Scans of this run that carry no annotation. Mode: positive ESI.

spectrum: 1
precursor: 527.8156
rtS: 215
mz: [200.141, 185.132, 228.134, 129.105, 217.120, 414.256, 201.143, 169.139, 86.103, 201.126]
intensity: [1.000, 0.478, 0.476, 0.361, 0.313, 0.293, 0.285, 0.280, 0.272, 0.267]

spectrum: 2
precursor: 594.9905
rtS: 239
mz: [237.135, 350.219, 129.106, 166.062, 204.139, 390.212, 229.153, 220.110, 503.292, 147.116]
intensity: [1.000, 0.929, 0.917, 0.747, 0.565, 0.543, 0.512, 0.472, 0.395, 0.380]

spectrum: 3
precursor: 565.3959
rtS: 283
mz: [565.395, 201.130, 547.383, 158.099, 209.133, 187.112, 161.136, 110.076, 353.248, 170.065]
intensity: [1.000, 0.141, 0.125, 0.111, 0.109, 0.104, 0.089, 0.088, 0.082, 0.078]

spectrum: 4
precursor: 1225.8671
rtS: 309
mz: [373.273, 355.261, 817.582, 391.282, 374.276, 392.291, 389.261, 356.264, 410.299, 819.594]
intensity: [1.000, 0.467, 0.342, 0.301, 0.247, 0.212, 0.164, 0.113, 0.112, 0.111]

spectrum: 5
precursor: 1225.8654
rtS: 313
mz: [373.273, 391.281, 374.276, 817.585, 431.275, 355.266, 407.273, 818.578, 802.549, 337.256]
intensity: [1.000, 0.259, 0.253, 0.191, 0.161, 0.151, 0.136, 0.124, 0.101, 0.085]

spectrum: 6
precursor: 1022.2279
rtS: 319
mz: [391.283, 817.581, 373.273, 818.582, 392.286, 374.278, 819.586, 393.289, 355.258, 356.261]
intensity: [1.000, 0.747, 0.613, 0.467, 0.283, 0.186, 0.175, 0.140, 0.105, 0.061]

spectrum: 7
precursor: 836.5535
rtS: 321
mz: [431.275, 432.281, 429.257, 426.319, 355.266, 632.916, 632.407, 430.262, 427.329, 387.260]
intensity: [1.000, 0.253, 0.171, 0.051, 0.032, 0.031, 0.027, 0.025, 0.022, 0.022]

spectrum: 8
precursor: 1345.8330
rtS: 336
mz: [839.562, 840.565, 841.566, 937.544, 431.283, 939.548, 940.504, 856.515, 938.542, 530.255]
intensity: [1.000, 0.606, 0.204, 0.052, 0.047, 0.042, 0.039, 0.038, 0.038, 0.036]

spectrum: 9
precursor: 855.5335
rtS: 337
mz: [447.251, 855.531, 136.076, 448.253, 449.251, 446.311, 368.684, 355.261, 597.285, 117.062]
intensity: [1.000, 0.299, 0.224, 0.222, 0.221, 0.165, 0.146, 0.135, 0.125, 0.122]

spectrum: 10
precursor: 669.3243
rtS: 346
mz: [493.289, 669.325, 494.293, 229.282, 178.069, 667.313, 227.123, 284.847, 219.083, 127.040]
intensity: [1.000, 0.472, 0.436, 0.148, 0.147, 0.143, 0.135, 0.122, 0.120, 0.118]

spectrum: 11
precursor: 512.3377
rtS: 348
mz: [512.336, 510.258, 100.061, 293.173, 284.964, 216.154, 296.881, 79.056, 135.086, 217.158]
intensity: [1.000, 0.398, 0.387, 0.287, 0.273, 0.253, 0.246, 0.232, 0.225, 0.214]

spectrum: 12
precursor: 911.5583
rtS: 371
mz: [437.193, 438.196, 439.192, 205.188, 567.403, 187.109, 576.936, 795.256, 385.232, 90.910]
intensity: [1.000, 0.447, 0.125, 0.068, 0.066, 0.065, 0.064, 0.064, 0.063, 0.062]

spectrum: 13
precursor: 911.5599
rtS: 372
mz: [437.192, 438.195, 439.199, 829.258, 118.927, 437.008, 486.285, 374.293, 631.342, 437.267]
intensity: [1.000, 0.339, 0.114, 0.056, 0.055, 0.055, 0.049, 0.047, 0.046, 0.045]

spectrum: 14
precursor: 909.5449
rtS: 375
mz: [437.195, 438.198, 155.085, 437.242, 439.203, 287.103, 393.181, 240.138, 393.008, 315.124]
intensity: [1.000, 0.590, 0.130, 0.126, 0.123, 0.100, 0.098, 0.090, 0.088, 0.085]

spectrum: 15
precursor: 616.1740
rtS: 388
mz: [616.175, 557.164, 146.983, 516.306, 473.297, 119.096, 189.118, 181.137, 98.067, 445.290]
intensity: [1.000, 0.330, 0.227, 0.192, 0.166, 0.153, 0.153, 0.151, 0.140, 0.140]

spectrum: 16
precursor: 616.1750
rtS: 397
mz: [616.176, 557.161, 614.174, 558.167, 140.070, 498.143, 559.165, 184.076, 557.233, 426.236]
intensity: [1.000, 0.655, 0.193, 0.128, 0.109, 0.104, 0.104, 0.078, 0.076, 0.069]

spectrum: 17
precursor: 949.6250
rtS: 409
mz: [496.339, 497.342, 104.111, 184.077, 518.324, 498.344, 496.406, 478.331, 105.116, 518.539]
intensity: [1.000, 0.264, 0.116, 0.097, 0.063, 0.049, 0.030, 0.030, 0.029, 0.024]

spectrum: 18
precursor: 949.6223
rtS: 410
mz: [496.338, 497.341, 104.112, 498.345, 519.326, 534.292, 184.076, 439.782, 518.323, 499.339]
intensity: [1.000, 0.297, 0.206, 0.148, 0.138, 0.102, 0.089, 0.069, 0.069, 0.065]

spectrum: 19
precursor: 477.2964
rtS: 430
mz: [477.297, 104.114, 187.153, 199.115, 457.312, 95.094, 249.176, 245.117, 103.064, 204.105]
intensity: [1.000, 0.151, 0.138, 0.138, 0.138, 0.134, 0.134, 0.128, 0.125, 0.125]

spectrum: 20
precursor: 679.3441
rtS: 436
mz: [679.343, 677.418, 246.999, 365.138, 166.089, 339.046, 245.058, 343.232, 411.014, 677.338]
intensity: [1.000, 0.254, 0.243, 0.237, 0.219, 0.216, 0.205, 0.193, 0.193, 0.193]

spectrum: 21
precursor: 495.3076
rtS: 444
mz: [155.012, 98.990, 184.075, 125.005, 229.055, 173.022, 437.123, 99.028, 211.044, 163.113]
intensity: [1.000, 0.563, 0.425, 0.230, 0.218, 0.193, 0.159, 0.153, 0.149, 0.144]

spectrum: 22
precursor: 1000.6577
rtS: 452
mz: [546.354, 547.361, 487.278, 104.112, 524.372, 548.367, 144.127, 547.900, 297.138, 718.969]
intensity: [1.000, 0.418, 0.283, 0.254, 0.190, 0.146, 0.115, 0.088, 0.087, 0.086]

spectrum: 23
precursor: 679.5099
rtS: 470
mz: [351.251, 352.254, 194.115, 349.255, 353.281, 351.165, 193.155, 350.302, 279.229, 184.948]
intensity: [1.000, 0.162, 0.107, 0.098, 0.077, 0.066, 0.058, 0.057, 0.055, 0.054]

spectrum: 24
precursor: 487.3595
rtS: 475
mz: [487.356, 127.049, 258.995, 415.090, 221.068, 176.003, 231.014, 319.217, 359.253, 407.219]
intensity: [1.000, 0.157, 0.139, 0.139, 0.130, 0.124, 0.121, 0.121, 0.121, 0.121]

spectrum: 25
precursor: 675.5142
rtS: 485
mz: [321.239, 322.241, 377.264, 378.262, 184.075, 319.224, 212.844, 257.130, 268.782, 192.234]
intensity: [1.000, 0.369, 0.367, 0.195, 0.100, 0.087, 0.072, 0.070, 0.068, 0.066]

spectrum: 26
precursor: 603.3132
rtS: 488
mz: [603.313, 251.126, 377.264, 601.383, 247.094, 335.281, 326.305, 333.236, 401.908, 124.007]
intensity: [1.000, 0.217, 0.204, 0.201, 0.162, 0.146, 0.143, 0.107, 0.105, 0.102]

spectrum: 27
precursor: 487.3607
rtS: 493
mz: [487.361, 190.980, 147.126, 197.076, 149.136, 277.250, 360.351, 173.971, 345.105, 197.137]
intensity: [1.000, 0.178, 0.162, 0.142, 0.140, 0.135, 0.133, 0.131, 0.131, 0.128]

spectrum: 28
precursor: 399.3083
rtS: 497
mz: [399.309, 311.289, 296.297, 95.090, 112.088, 384.325, 287.214, 209.188, 163.150, 279.239]
intensity: [1.000, 0.387, 0.242, 0.217, 0.156, 0.150, 0.144, 0.135, 0.133, 0.133]

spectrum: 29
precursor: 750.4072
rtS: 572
mz: [709.378, 710.379, 711.381, 712.383, 184.076, 217.111, 132.109, 276.096, 343.154, 285.798]
intensity: [1.000, 0.411, 0.402, 0.382, 0.376, 0.194, 0.177, 0.172, 0.160, 0.157]

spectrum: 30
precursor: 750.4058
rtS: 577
mz: [709.380, 711.371, 710.386, 712.378, 184.074, 177.126, 712.263, 138.064, 315.139, 361.276]
intensity: [1.000, 0.712, 0.484, 0.385, 0.159, 0.150, 0.148, 0.141, 0.141, 0.131]

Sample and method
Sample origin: Mus musculus
Acquired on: maXis
Preparation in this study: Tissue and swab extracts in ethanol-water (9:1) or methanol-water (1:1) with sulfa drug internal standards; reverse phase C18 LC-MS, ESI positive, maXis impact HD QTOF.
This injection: extract: ethanol-water (9:1); sex: female; health: healthy; genotype: specific pathogen free; method: extraction ethanol-water (9:1); C18 positive ESI
Dataset: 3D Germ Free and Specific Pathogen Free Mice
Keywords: mouse
Accession: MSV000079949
